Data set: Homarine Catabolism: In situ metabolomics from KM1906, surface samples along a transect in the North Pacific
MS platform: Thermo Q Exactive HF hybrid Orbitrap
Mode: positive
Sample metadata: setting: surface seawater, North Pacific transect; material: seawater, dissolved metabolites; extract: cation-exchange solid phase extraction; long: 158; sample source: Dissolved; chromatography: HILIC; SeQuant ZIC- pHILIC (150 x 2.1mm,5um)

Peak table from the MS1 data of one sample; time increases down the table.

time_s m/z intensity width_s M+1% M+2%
71 88.022 1.5e4 16 - -
71 497.970 1.5e4 10 - -
72 270.038 1.6e4 12 - -
73 383.114 2.0e4 26 - -
73 319.055 1.8e4 49 - -
73 65.027 1.6e4 34 - -
74 154.086 1.6e4 29 - -
75 382.877 1.9e4 20 - -
75 152.128 1.6e4 30 - -
75 264.160 1.6e4 15 - -
75 420.332 1.6e4 32 - -
75 424.364 1.5e4 25 - -
76 84.058 2.8e4 43 - -
76 227.332 1.8e4 14 - -
76 209.013 1.4e4 7 - -
77 141.114 7.9e4 39 - -
78 153.128 1.5e4 7 - -
78 275.277 1.5e4 28 - -
79 82.066 1.7e4 25 - -
80 353.936 2.8e4 31 - -
80 334.311 1.9e4 29 - -
80 139.050 1.8e4 14 - -
80 367.332 1.5e4 11 - -
81 188.128 1.8e4 14 - -
81 399.891 1.7e4 10 - -
81 330.264 1.6e4 19 - -
82 251.985 1.9e4 20 - -
82 166.975 1.7e4 75 - -
82 315.301 3.6e4 89 - -
82 332.186 2.3e4 30 - -
82 166.050 1.7e4 26 - -
82 371.327 1.7e4 20 - -
83 400.888 5.7e4 64 - -
83 256.166 2.4e4 67 - -
83 186.953 1.7e4 19 - -
84 554.177 5.9e4 8 58 -
84 708.512 4.5e4 42 - -
84 212.033 4.1e4 80 - -
84 399.109 2.5e4 13 - -
84 199.144 1.5e4 11 - -
85 628.195 6.7e4 6 46 29
85 480.158 5.0e4 7 36 21
85 251.991 4.1e4 79 - -
85 703.215 4.0e4 5 35 -
85 702.214 3.9e4 8 - -
85 371.102 3.0e4 8 - -
85 157.170 2.9e4 47 - -
85 777.234 1.9e4 5 - -
85 776.233 1.9e4 5 - -
85 213.064 1.8e4 44 - -
85 552.872 1.7e4 27 - -
86 444.405 8.4e4 7 24 -
86 464.374 6.8e4 7 38 -
86 335.011 4.8e4 7 - -
86 419.316 4.0e4 9 - -
86 416.374 3.4e4 10 - -
86 355.369 2.2e4 22 - -
86 394.353 1.6e4 30 - -
87 472.437 9.1e4 7 43 -
87 684.204 7.8e4 6 58 48
87 610.185 7.7e4 7 50 40
87 532.440 4.7e4 7 - -
87 758.223 3.4e4 6 73 60
87 463.131 2.9e4 6 - -
87 556.174 2.5e4 7 - -
87 371.316 2.3e4 7 - -
87 227.326 1.8e4 16 - -
87 216.067 1.5e4 69 - -
88 392.288 4.8e4 42 - -
88 345.202 4.0e4 4 - -
88 536.166 3.7e4 9 - -
88 223.064 3.7e4 10 - -
88 389.112 3.6e4 8 - -
88 427.378 2.5e4 5 - -
88 537.167 2.5e4 11 - -
88 297.083 2.5e4 8 - -
88 391.073 2.4e4 7 - -
88 348.202 2.3e4 6 - -
88 340.248 1.9e4 8 - -
89 560.471 4.3e4 8 59 -
89 336.326 3.9e4 76 - -
89 406.139 1.5e4 6 - -
90 364.197 5.4e4 8 - -
90 319.139 4.6e4 9 - -
90 370.223 2.1e4 5 - -
90 384.146 2.0e4 6 - -
90 227.201 1.8e4 56 - -
91 473.265 3.5e4 9 - -
91 317.171 2.5e4 8 - -
91 149.117 1.5e4 16 - -
92 223.097 8.9e4 12 - -
92 150.027 2.5e4 49 - -
93 177.055 8.5e4 11 - -
93 322.186 4.7e4 7 - -
93 488.301 2.7e4 8 - -
94 292.223 7.5e4 11 - -
94 354.099 5.2e4 13 - -
94 312.217 2.7e4 13 - -
94 268.155 2.7e4 7 - -
94 278.233 2.0e4 8 - -
